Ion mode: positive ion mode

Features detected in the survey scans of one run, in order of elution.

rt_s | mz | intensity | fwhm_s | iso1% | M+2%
998 | 531.464 | 1.9e1 | 4 | - | -
998 | 661.494 | 1.7e1 | 4 | - | -
999 | 660.628 | 4.3e1 | 5 | - | -
999 | 536.513 | 3.6e1 | 4 | - | -
999 | 508.489 | 2.7e1 | 6 | - | -
999 | 217.112 | 2.2e1 | 6 | - | -
999 | 397.328 | 1.9e1 | 3 | - | -
999 | 548.513 | 3.8e1 | 10 | - | -
999 | 672.650 | 3.3e1 | 5 | - | -
999 | 445.323 | 2.7e1 | 12 | - | -
999 | 526.420 | 2.0e1 | 5 | - | -
999 | 707.499 | 1.6e1 | 6 | - | -
999 | 708.524 | 1.4e1 | 4 | - | -
999 | 500.525 | 1.2e1 | 5 | - | -
1000 | 436.350 | 5.2e1 | 6 | - | -
1000 | 261.147 | 4.2e1 | 4 | - | -
1000 | 603.559 | 3.8e1 | 8 | - | -
1000 | 567.566 | 3.6e1 | 13 | - | -
1000 | 399.309 | 2.6e1 | 3 | - | -
1000 | 714.689 | 2.5e1 | 5 | - | -
1000 | 751.507 | 2.0e1 | 4 | - | -
1000 | 763.531 | 2.0e1 | 3 | - | -
1000 | 570.591 | 2.0e1 | 7 | - | -
1000 | 558.502 | 2.0e1 | 3 | - | -
1000 | 357.270 | 4.2e1 | 5 | - | -
1000 | 666.691 | 3.3e1 | 4 | - | -
1000 | 643.593 | 2.8e1 | 7 | - | -
1000 | 526.533 | 2.8e1 | 4 | - | -
1000 | 525.527 | 2.3e1 | 8 | - | -
1000 | 493.457 | 1.7e1 | 4 | - | -
1000 | 113.137 | 1.5e1 | 4 | - | -
1001 | 182.192 | 4.8e1 | 5 | - | -
1001 | 605.570 | 3.9e1 | 3 | - | -
1001 | 688.678 | 2.7e1 | 3 | - | -
1001 | 654.596 | 2.0e1 | 4 | - | -
1001 | 484.381 | 1.6e1 | 5 | - | -
1001 | 250.184 | 1.0e1 | 4 | - | -
1001 | 783.589 | 4.7e1 | 4 | 67 | -
1001 | 625.644 | 2.5e1 | 5 | - | -
1001 | 723.681 | 1.8e1 | 4 | - | -
1001 | 533.375 | 1.6e1 | 9 | - | -
1002 | 652.666 | 4.9e1 | 5 | - | -
1002 | 638.659 | 4.7e1 | 10 | - | -
1002 | 554.561 | 4.5e1 | 7 | - | -
1002 | 686.640 | 3.0e1 | 6 | - | -
1002 | 553.553 | 2.8e1 | 14 | - | -
1002 | 586.540 | 2.6e1 | 5 | - | -
1002 | 523.506 | 2.5e1 | 10 | - | -
1002 | 612.637 | 2.3e1 | 11 | - | -
1002 | 486.499 | 1.1e1 | 4 | - | -
1002 | 170.105 | 1.0e1 | 7 | - | -
1002 | 632.609 | 5.0e1 | 11 | - | -
1002 | 637.646 | 3.7e1 | 6 | - | -
1002 | 539.530 | 3.0e1 | 5 | - | -
1002 | 522.501 | 2.9e1 | 8 | - | -
1002 | 716.691 | 2.3e1 | 6 | - | -
1002 | 499.503 | 1.0e1 | 5 | - | -
1003 | 663.473 | 3.4e1 | 11 | - | -
1003 | 527.438 | 1.7e1 | 7 | - | -
1003 | 691.511 | 1.4e1 | 3 | - | -
1003 | 616.582 | 4.6e1 | 11 | - | -
1003 | 603.569 | 4.3e1 | 5 | - | -
1003 | 678.694 | 4.2e1 | 3 | - | -
1003 | 589.546 | 4.1e1 | 19 | - | -
1003 | 496.477 | 3.6e1 | 5 | - | -
1003 | 601.554 | 3.3e1 | 4 | - | -
1003 | 560.520 | 3.3e1 | 11 | - | -
1003 | 549.514 | 3.1e1 | 8 | - | -
1003 | 670.619 | 3.1e1 | 5 | - | -
1003 | 597.508 | 2.2e1 | 5 | - | -
1004 | 602.565 | 3.9e1 | 7 | - | -
1004 | 401.293 | 3.8e1 | 14 | - | -
1004 | 512.515 | 3.0e1 | 11 | - | -
1004 | 510.513 | 2.7e1 | 8 | - | -
1004 | 519.456 | 2.0e1 | 5 | - | -
1004 | 459.328 | 1.8e1 | 9 | - | -
1004 | 129.989 | 1.6e1 | 13 | - | -
1004 | 480.452 | 1.5e1 | 6 | - | -
1004 | 700.557 | 1.5e1 | 4 | - | -
1004 | 410.362 | 1.1e1 | 3 | - | -
1004 | 577.386 | 1.0e1 | 4 | - | -
1004 | 604.574 | 5.2e1 | 4 | - | -
1004 | 590.569 | 5.1e1 | 5 | - | -
1004 | 658.623 | 4.5e1 | 5 | - | -
1004 | 672.635 | 3.5e1 | 7 | - | -
1004 | 445.318 | 3.2e1 | 5 | - | -
1004 | 614.571 | 2.5e1 | 5 | - | -
1004 | 713.662 | 2.1e1 | 6 | - | -
1005 | 607.597 | 4.6e1 | 12 | - | -
1005 | 633.614 | 4.2e1 | 8 | - | -
1005 | 658.513 | 1.6e1 | 6 | - | -
1005 | 671.620 | 3.7e1 | 5 | - | -
1005 | 581.587 | 3.7e1 | 7 | - | -
1005 | 146.984 | 3.5e1 | 8 | - | -
1005 | 601.545 | 3.3e1 | 5 | - | -
1005 | 537.521 | 3.3e1 | 7 | - | -
1005 | 628.586 | 3.2e1 | 4 | - | -
1005 | 698.660 | 2.3e1 | 3 | - | -
1005 | 529.423 | 2.1e1 | 6 | - | -
1005 | 491.430 | 1.6e1 | 3 | - | -
1005 | 728.712 | 1.6e1 | 7 | - | -
1005 | 424.368 | 1.2e1 | 4 | - | -
1005 | 502.426 | 1.0e1 | 5 | - | -
1005 | 366.333 | 1.0e1 | 4 | - | -
1006 | 646.628 | 5.4e1 | 13 | - | -
1006 | 562.539 | 4.5e1 | 6 | - | -
1006 | 591.563 | 4.2e1 | 13 | - | -
1006 | 406.336 | 4.1e1 | 8 | - | -
1006 | 313.240 | 3.0e1 | 7 | - | -
1006 | 415.293 | 2.8e1 | 7 | - | -
1006 | 523.497 | 2.5e1 | 4 | - | -
1006 | 750.528 | 2.4e1 | 4 | - | -
1006 | 139.993 | 1.6e1 | 7 | - | -
1006 | 541.559 | 1.4e1 | 4 | - | -
1006 | 650.647 | 5.5e1 | 4 | - | -
1006 | 595.601 | 4.9e1 | 22 | - | -
1006 | 649.641 | 4.2e1 | 5 | - | -
1006 | 690.686 | 3.7e1 | 6 | - | -
1006 | 642.590 | 3.5e1 | 10 | - | -
1006 | 665.676 | 3.4e1 | 4 | - | -
1006 | 512.529 | 3.3e1 | 4 | - | -
1006 | 522.507 | 2.8e1 | 5 | - | -
1006 | 857.202 | 2.6e1 | 4 | - | -
1006 | 571.488 | 1.8e1 | 5 | - | -
1006 | 170.104 | 1.6e1 | 4 | - | -
1006 | 136.026 | 1.3e1 | 4 | - | -
1006 | 500.417 | 1.2e1 | 2 | - | -
1007 | 536.526 | 4.3e1 | 5 | - | -
1007 | 647.616 | 3.9e1 | 10 | - | -
1007 | 611.537 | 3.1e1 | 5 | - | -
1007 | 659.628 | 2.9e1 | 8 | - | -
1007 | 547.501 | 2.8e1 | 18 | - | -
1007 | 685.645 | 2.6e1 | 4 | - | -
1007 | 850.260 | 2.5e1 | 3 | - | -
1007 | 498.501 | 2.3e1 | 6 | - | -
1007 | 279.171 | 2.1e1 | 8 | - | -
1007 | 482.401 | 1.2e1 | 4 | - | -
1007 | 676.676 | 4.7e1 | 7 | - | -
1007 | 357.264 | 3.9e1 | 10 | - | -
1007 | 692.694 | 3.4e1 | 4 | - | -
1007 | 689.676 | 2.5e1 | 8 | - | -
1007 | 533.493 | 2.3e1 | 9 | - | -
1007 | 507.467 | 2.1e1 | 6 | - | -
1007 | 583.611 | 2.0e1 | 7 | - | -
1007 | 335.293 | 1.2e1 | 5 | - | -
1008 | 643.593 | 3.4e1 | 8 | - | -
1008 | 855.223 | 3.1e1 | 5 | 84 | -
1008 | 586.533 | 2.8e1 | 5 | - | -
1008 | 724.689 | 2.4e1 | 5 | - | -
1008 | 719.541 | 1.9e1 | 5 | - | -
1008 | 528.554 | 1.5e1 | 4 | - | -
1008 | 602.564 | 5.0e1 | 3 | - | -
1008 | 629.570 | 3.8e1 | 5 | - | -
1008 | 560.517 | 3.3e1 | 12 | - | -
1008 | 627.563 | 3.0e1 | 5 | - | -
1009 | 660.637 | 4.6e1 | 4 | - | -
1009 | 616.574 | 4.2e1 | 4 | - | -
1009 | 535.495 | 2.8e1 | 6 | - | -
1009 | 394.319 | 2.4e1 | 5 | - | -
1009 | 521.482 | 2.2e1 | 8 | - | -
1009 | 703.693 | 1.9e1 | 5 | - | -
1009 | 623.619 | 5.2e1 | 7 | - | -
1009 | 538.533 | 5.2e1 | 11 | - | -
1009 | 550.533 | 5.2e1 | 12 | - | -
1009 | 630.600 | 4.8e1 | 6 | - | -
1009 | 617.576 | 3.9e1 | 9 | - | -
1009 | 511.502 | 2.3e1 | 10 | - | -
1009 | 111.021 | 2.2e1 | 8 | - | -
1009 | 520.488 | 2.2e1 | 4 | - | -
1010 | 610.627 | 5.2e1 | 4 | - | -
1010 | 763.534 | 2.0e1 | 6 | - | -
1010 | 261.142 | 2.0e1 | 7 | - | -
1010 | 746.742 | 1.9e1 | 4 | - | -
1010 | 167.042 | 1.4e1 | 2 | - | -
1010 | 105.958 | 1.3e1 | 17 | - | -
1010 | 648.634 | 5.1e1 | 11 | - | -
1010 | 579.570 | 4.7e1 | 9 | - | -
1010 | 589.544 | 3.6e1 | 4 | - | -
1010 | 526.534 | 3.2e1 | 5 | - | -
1010 | 129.989 | 1.8e1 | 3 | - | -
1010 | 664.485 | 1.6e1 | 5 | - | -
1010 | 304.974 | 1.2e1 | 7 | - | -
1011 | 548.520 | 4.4e1 | 10 | - | -
1011 | 687.647 | 3.3e1 | 11 | - | -
1011 | 573.512 | 2.5e1 | 4 | - | -
1011 | 570.591 | 2.2e1 | 9 | - | -
1011 | 527.546 | 1.7e1 | 6 | - | -
1011 | 424.377 | 1.2e1 | 4 | - | -
1011 | 621.605 | 5.4e1 | 12 | - | -
1011 | 674.651 | 5.2e1 | 9 | - | -
1011 | 700.670 | 2.9e1 | 6 | - | -
1011 | 712.674 | 2.6e1 | 8 | - | -
1011 | 538.171 | 2.5e1 | 3 | - | -
1011 | 250.185 | 2.2e1 | 3 | - | -
1011 | 519.481 | 1.6e1 | 4 | - | -
1012 | 602.558 | 4.7e1 | 6 | - | -
1012 | 577.547 | 3.8e1 | 21 | - | -
1012 | 663.649 | 3.7e1 | 4 | - | -
1012 | 146.988 | 3.5e1 | 7 | - | -
1012 | 639.559 | 2.2e1 | 4 | - | -
1012 | 738.684 | 2.0e1 | 6 | - | -
1012 | 707.492 | 1.8e1 | 6 | - | -
1012 | 582.597 | 5.3e1 | 17 | 46 | -
1012 | 660.649 | 5.1e1 | 10 | - | -
1012 | 609.614 | 5.0e1 | 6 | - | -
1012 | 619.594 | 4.5e1 | 7 | - | -
1012 | 401.304 | 3.5e1 | 5 | - | -
1012 | 665.654 | 3.5e1 | 3 | - | -
1012 | 551.533 | 3.1e1 | 10 | - | -
1012 | 533.481 | 2.4e1 | 12 | - | -
1012 | 695.660 | 2.3e1 | 4 | - | -
1012 | 541.564 | 2.0e1 | 7 | - | -
1012 | 558.519 | 1.8e1 | 7 | - | -
1013 | 632.617 | 5.4e1 | 3 | - | -
1013 | 624.642 | 4.9e1 | 7 | - | -
1013 | 600.546 | 4.3e1 | 12 | - | -
1013 | 524.520 | 3.8e1 | 10 | - | -
1013 | 575.535 | 3.5e1 | 12 | - | -
1013 | 717.681 | 3.1e1 | 6 | - | -
1013 | 563.535 | 3.1e1 | 8 | - | -
1013 | 751.534 | 3.0e1 | 14 | - | -
1013 | 599.531 | 2.9e1 | 5 | - | -
1013 | 542.567 | 2.2e1 | 12 | - | -
1013 | 592.578 | 5.2e1 | 2 | - | -
1013 | 601.544 | 3.8e1 | 14 | - | -
1013 | 597.618 | 2.6e1 | 8 | - | -
1013 | 691.513 | 2.5e1 | 5 | - | -
1013 | 489.344 | 2.2e1 | 8 | - | -
1013 | 112.092 | 2.0e1 | 6 | - | -
1013 | 103.958 | 1.8e1 | 4 | - | -
1013 | 556.451 | 1.7e1 | 6 | - | -
1013 | 492.445 | 1.6e1 | 7 | - | -
1014 | 607.593 | 5.1e1 | 4 | - | -
1014 | 646.622 | 4.8e1 | 4 | - | -
1014 | 649.636 | 4.2e1 | 8 | - | -
1014 | 508.484 | 3.0e1 | 8 | - | -
1014 | 535.505 | 2.9e1 | 5 | - | -
1014 | 684.643 | 2.6e1 | 9 | - | -
1014 | 149.031 | 2.6e1 | 10 | - | -
1014 | 611.640 | 2.4e1 | 5 | - | -
1014 | 529.435 | 2.0e1 | 5 | - | -
1014 | 754.711 | 1.8e1 | 6 | - | -
1014 | 689.691 | 1.8e1 | 6 | - | -
1014 | 509.488 | 1.8e1 | 6 | - | -
1014 | 528.552 | 1.5e1 | 5 | - | -
1014 | 574.534 | 5.3e1 | 4 | - | -
1014 | 688.673 | 4.5e1 | 5 | - | -
1014 | 673.628 | 4.4e1 | 7 | - | -
1014 | 549.521 | 3.6e1 | 13 | - | -
1014 | 613.534 | 2.6e1 | 5 | - | -
1014 | 440.369 | 2.2e1 | 10 | - | -
1014 | 583.499 | 1.8e1 | 3 | - | -
1014 | 366.320 | 1.5e1 | 4 | - | -
1014 | 170.101 | 1.4e1 | 4 | - | -
1015 | 577.541 | 4.2e1 | 3 | - | -
1015 | 642.590 | 4.2e1 | 7 | - | -
1015 | 656.616 | 4.1e1 | 5 | - | -
1015 | 546.502 | 3.5e1 | 11 | - | -
1015 | 702.673 | 3.3e1 | 6 | - | -
1015 | 690.683 | 3.3e1 | 4 | - | -
1015 | 399.318 | 3.2e1 | 7 | - | -
1015 | 534.505 | 3.2e1 | 17 | - | -
1015 | 549.506 | 3.0e1 | 8 | - | -
1015 | 569.595 | 2.1e1 | 2 | - | -
1015 | 503.416 | 1.9e1 | 7 | - | -
1015 | 518.469 | 1.8e1 | 9 | - | -
1015 | 694.488 | 1.5e1 | 7 | - | -
1015 | 612.662 | 1.5e1 | 4 | - | -
1015 | 616.575 | 5.0e1 | 4 | - | -
1015 | 652.679 | 3.9e1 | 4 | - | -
1015 | 682.626 | 3.5e1 | 7 | - | -
1015 | 629.578 | 3.2e1 | 9 | - | -
1015 | 445.324 | 3.0e1 | 7 | - | -
1015 | 625.546 | 2.5e1 | 4 | - | -
1015 | 506.468 | 2.3e1 | 5 | - | -
1015 | 641.564 | 2.3e1 | 5 | - | -
1015 | 740.688 | 2.2e1 | 6 | - | -
1016 | 550.542 | 4.8e1 | 10 | - | -
1016 | 605.574 | 4.7e1 | 6 | - | -
1016 | 554.568 | 4.6e1 | 7 | - | -
1016 | 638.662 | 4.6e1 | 7 | - | -
1016 | 526.535 | 2.8e1 | 4 | - | -
1016 | 533.377 | 1.6e1 | 5 | - | -
1016 | 581.585 | 5.0e1 | 12 | - | -
1016 | 182.195 | 4.9e1 | 18 | - | -
1016 | 644.615 | 4.5e1 | 13 | - | -
1016 | 659.620 | 4.2e1 | 8 | - | -
1016 | 631.596 | 3.7e1 | 4 | - | -
1016 | 671.608 | 3.1e1 | 7 | - | -
1016 | 695.641 | 2.2e1 | 4 | - | -
1016 | 559.496 | 2.0e1 | 5 | - | -
1016 | 265.970 | 1.9e1 | 5 | - | -
1016 | 658.520 | 1.6e1 | 4 | - | -
1017 | 666.667 | 4.3e1 | 5 | - | -
1017 | 548.512 | 3.9e1 | 4 | - | -
1017 | 572.505 | 3.0e1 | 4 | - | -
1017 | 561.510 | 3.0e1 | 3 | - | -
1017 | 510.492 | 2.9e1 | 2 | - | -
1017 | 392.292 | 2.4e1 | 3 | - | -
1017 | 686.645 | 4.0e1 | 7 | - | -
1017 | 623.626 | 3.7e1 | 4 | - | -
1017 | 567.564 | 3.2e1 | 4 | - | -
1017 | 537.518 | 3.2e1 | 7 | - | -
1017 | 273.169 | 2.2e1 | 4 | - | -
1017 | 136.026 | 1.4e1 | 14 | - | -
1017 | 147.938 | 1.1e1 | 4 | - | -
1018 | 357.267 | 3.9e1 | 6 | - | -
1018 | 765.506 | 3.4e1 | 2 | - | -
1018 | 261.140 | 1.6e1 | 8 | - | -
1018 | 617.578 | 4.6e1 | 6 | - | -
1018 | 686.660 | 2.9e1 | 7 | - | -
1018 | 102.093 | 2.1e1 | 9 | - | -
1018 | 359.263 | 9.4e0 | 9 | - | -
1019 | 649.651 | 3.9e1 | 5 | - | -
1019 | 519.461 | 1.8e1 | 5 | - | -
1019 | 709.538 | 1.2e1 | 4 | - | -
1019 | 751.533 | 2.5e1 | 6 | - | -
1019 | 492.452 | 1.8e1 | 6 | - | -
1020 | 678.677 | 5.2e1 | 4 | - | -
1020 | 589.540 | 3.5e1 | 5 | - | -
1020 | 698.658 | 3.4e1 | 13 | - | -
1020 | 512.524 | 2.6e1 | 8 | - | -
1020 | 249.173 | 2.1e1 | 3 | - | -
1020 | 952.604 | 2.1e1 | 5 | - | -
1020 | 124.092 | 2.0e1 | 2 | - | -
1020 | 360.328 | 5.4e1 | 4 | - | -
1020 | 284.189 | 5.0e1 | 5 | - | -
1020 | 572.521 | 2.9e1 | 12 | - | -
1020 | 209.158 | 1.7e1 | 3 | - | -
1021 | 697.665 | 4.1e1 | 4 | - | -
1021 | 392.311 | 2.7e1 | 3 | - | -
1021 | 703.558 | 2.3e1 | 6 | - | -
1021 | 496.482 | 2.7e1 | 3 | - | -
1021 | 341.357 | 2.7e1 | 4 | - | -
1021 | 597.616 | 2.2e1 | 3 | - | -
1021 | 384.347 | 1.6e1 | 4 | - | -
1022 | 673.638 | 3.9e1 | 5 | - | -
1022 | 534.495 | 3.9e1 | 6 | - | -
1022 | 597.513 | 1.8e1 | 5 | - | -
1022 | 540.550 | 4.9e1 | 7 | - | -
1022 | 591.573 | 4.6e1 | 4 | - | -
1022 | 624.647 | 4.5e1 | 3 | - | -
1022 | 661.640 | 3.3e1 | 3 | - | -
1022 | 695.653 | 3.2e1 | 3 | - | -
1022 | 679.686 | 3.0e1 | 7 | - | -
1022 | 511.508 | 2.1e1 | 6 | - | -
1022 | 335.289 | 1.4e1 | 4 | - | -
1023 | 656.619 | 4.5e1 | 4 | - | -
1023 | 494.465 | 2.5e1 | 6 | - | -
1023 | 954.631 | 2.2e1 | 8 | - | -
1023 | 484.488 | 2.0e1 | 13 | - | -
1023 | 391.293 | 5.1e1 | 8 | - | -
1023 | 645.614 | 4.6e1 | 4 | - | -
1023 | 685.638 | 4.2e1 | 10 | - | -
1023 | 702.683 | 4.0e1 | 5 | - | -
1023 | 573.508 | 3.5e1 | 9 | - | -
1023 | 569.578 | 2.8e1 | 5 | - | -
1023 | 598.633 | 2.7e1 | 5 | - | -
1023 | 385.299 | 2.3e1 | 3 | - | -
1023 | 111.018 | 1.4e1 | 2 | - | -
1024 | 567.563 | 4.7e1 | 7 | - | -
1024 | 643.602 | 4.5e1 | 6 | - | -
1024 | 357.264 | 4.5e1 | 9 | - | -
1024 | 577.554 | 4.3e1 | 6 | - | -
1024 | 553.548 | 3.9e1 | 6 | - | -
1024 | 443.337 | 3.6e1 | 10 | - | -
1024 | 523.503 | 2.5e1 | 6 | - | -
1024 | 493.447 | 2.1e1 | 5 | - | -
1024 | 514.543 | 2.1e1 | 4 | - | -
1024 | 766.715 | 2.0e1 | 4 | - | -
1024 | 933.518 | 2.0e1 | 8 | - | -
1024 | 521.487 | 1.9e1 | 3 | - | -
1024 | 542.446 | 1.5e1 | 6 | - | -
1024 | 526.534 | 4.4e1 | 11 | - | -
1024 | 643.592 | 4.2e1 | 13 | - | -
1024 | 640.595 | 4.1e1 | 3 | - | -
1024 | 102.131 | 3.7e1 | 21 | - | -
1024 | 687.643 | 3.7e1 | 7 | - | -
1024 | 401.290 | 3.7e1 | 6 | - | -
1024 | 669.619 | 3.7e1 | 7 | - | -
1024 | 728.688 | 3.6e1 | 4 | - | -
1024 | 541.544 | 2.6e1 | 5 | - | -
1024 | 484.396 | 2.4e1 | 7 | - | -
1024 | 506.471 | 2.3e1 | 5 | - | -
1024 | 485.384 | 2.1e1 | 11 | - | -
1024 | 170.104 | 1.4e1 | 7 | - | -
1025 | 561.503 | 3.4e1 | 3 | - | -
1025 | 508.481 | 3.4e1 | 6 | - | -
1025 | 714.688 | 3.3e1 | 14 | - | -
1025 | 313.239 | 3.1e1 | 6 | - | -
1025 | 518.472 | 2.6e1 | 4 | - | -
1025 | 761.755 | 2.3e1 | 4 | - | -
1025 | 341.272 | 2.3e1 | 4 | - | -
1025 | 752.717 | 2.1e1 | 6 | - | -
1025 | 524.514 | 4.4e1 | 4 | - | -
1025 | 704.708 | 3.9e1 | 5 | - | -
1025 | 732.702 | 3.7e1 | 4 | - | -
1025 | 542.577 | 2.5e1 | 5 | - | -
1025 | 619.436 | 2.4e1 | 5 | - | -
1026 | 615.555 | 5.2e1 | 11 | - | -
